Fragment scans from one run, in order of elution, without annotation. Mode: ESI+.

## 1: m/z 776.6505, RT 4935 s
184.0234/100
185.1909/5
309.1267/4
313.1698/3
392.2589/3
406.2795/2
492.1330/2
495.5493/2
506.4747/4
522.2971/2
537.6658/3
547.0101/2
551.2604/2
574.2413/2
584.6680/2
591.5059/10
593.6045/2
600.1719/2
635.6913/2
665.7657/3
675.8423/2
702.5222/3
716.3385/13
718.6956/4
733.5582/19
758.8141/10
759.6487/14
768.0348/3

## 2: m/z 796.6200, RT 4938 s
184.0016/33
591.6150/4
613.5712/7
655.6463/2
736.5989/2
737.6150/100
778.7180/4
779.5502/7
787.3480/2

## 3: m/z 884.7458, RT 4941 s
183.9492/100
600.4590/3
601.5273/3
602.5467/3
616.6036/2
620.9456/3
627.5474/2
643.2827/2
799.6071/4
823.0283/2
824.6359/9
825.6462/6
826.8348/4
849.7314/3
866.1212/4
866.8666/11
867.7900/6
868.9672/3

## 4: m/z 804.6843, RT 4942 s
183.9975/100
185.0654/3
566.5222/3
591.4630/6
744.7192/4
745.5321/6
786.6750/8
787.6407/4

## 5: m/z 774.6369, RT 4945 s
184.0302/100
184.9736/4
504.7875/2
509.1260/2
518.4464/3
633.6204/5
714.5253/7
731.4510/9
756.4607/13
757.7285/7

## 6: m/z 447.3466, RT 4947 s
85.0696/11
99.1208/8
141.0741/43
149.0157/5
289.0737/100
307.2346/25
387.0977/3
429.3511/7
430.3723/3
431.2753/2

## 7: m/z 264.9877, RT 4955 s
221.9924/8
222.9764/100
223.9780/49
224.9787/15
247.9718/5
264.9868/77

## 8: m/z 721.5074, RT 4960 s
175.1114/3
184.0569/39
186.1502/4
291.1277/3
309.2563/4
353.3296/6
397.3135/3
423.3097/4
451.3937/3
533.3674/5
537.5063/4
551.5151/4
596.3574/5
616.1451/3
617.5109/7
651.1699/4
662.5287/11
681.0634/3
685.8762/6
690.2988/3
692.5552/4
693.1602/3
694.8943/9
696.2869/3
703.8878/16
704.5605/21
705.5520/100
708.4087/3

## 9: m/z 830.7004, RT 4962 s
184.0104/100

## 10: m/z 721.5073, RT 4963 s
184.0797/100
220.2675/4
289.0942/3
348.1887/3
383.4100/3
409.3753/3
524.1393/3
551.4048/3
587.1003/3
594.4126/7
595.4871/5
605.4723/4
623.5529/3
633.5090/7
636.4056/3
647.9777/5
649.7292/6
661.5175/21
663.1093/5
675.3213/5
685.5044/6
691.6754/3
701.3685/3
702.7655/11
703.4318/21
704.4888/9
712.3588/5
713.2839/3

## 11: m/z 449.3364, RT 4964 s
141.1436/6
142.1239/4
259.2286/4
267.0818/10
277.1005/4
290.1964/15
291.2346/10
308.2710/9
353.3492/5
361.2447/8
364.2860/6
389.1664/42
390.3296/11
391.0007/34
393.2530/9
403.4102/9
405.0078/4
406.0754/4
407.1003/15
408.3967/6
413.2561/5
414.0664/9
421.1130/4
430.4359/8
431.3548/100
432.2897/21
433.2267/4
440.8056/4

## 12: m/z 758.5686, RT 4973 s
183.9877/100
281.0056/43
281.9817/6
341.0054/8
354.9448/6
364.2538/3
392.3677/8
415.0635/4
429.0649/21
430.0404/4
502.0733/4
503.0903/40
504.0739/7
573.3978/2
617.6343/6
673.2970/4
698.2836/8
699.2983/7
700.1198/9
701.2208/3
713.1454/2
715.6512/5
723.5781/7
739.9841/7
740.7614/26
741.5645/12
742.3124/3
749.9915/2

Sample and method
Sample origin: Homo sapiens
Instrument: LTQ Orbitrap Velos
Sample: treatment: mock infection; extract: MPLEx chloroform/methanol, organic phase (lipids); method: lipidomics LC-MS/MS, positive mode, C18 column, LTQ Orbitrap Velos; strain: Calu-3; material: cultured lung cells, lipid extract; time: 7 h
Project: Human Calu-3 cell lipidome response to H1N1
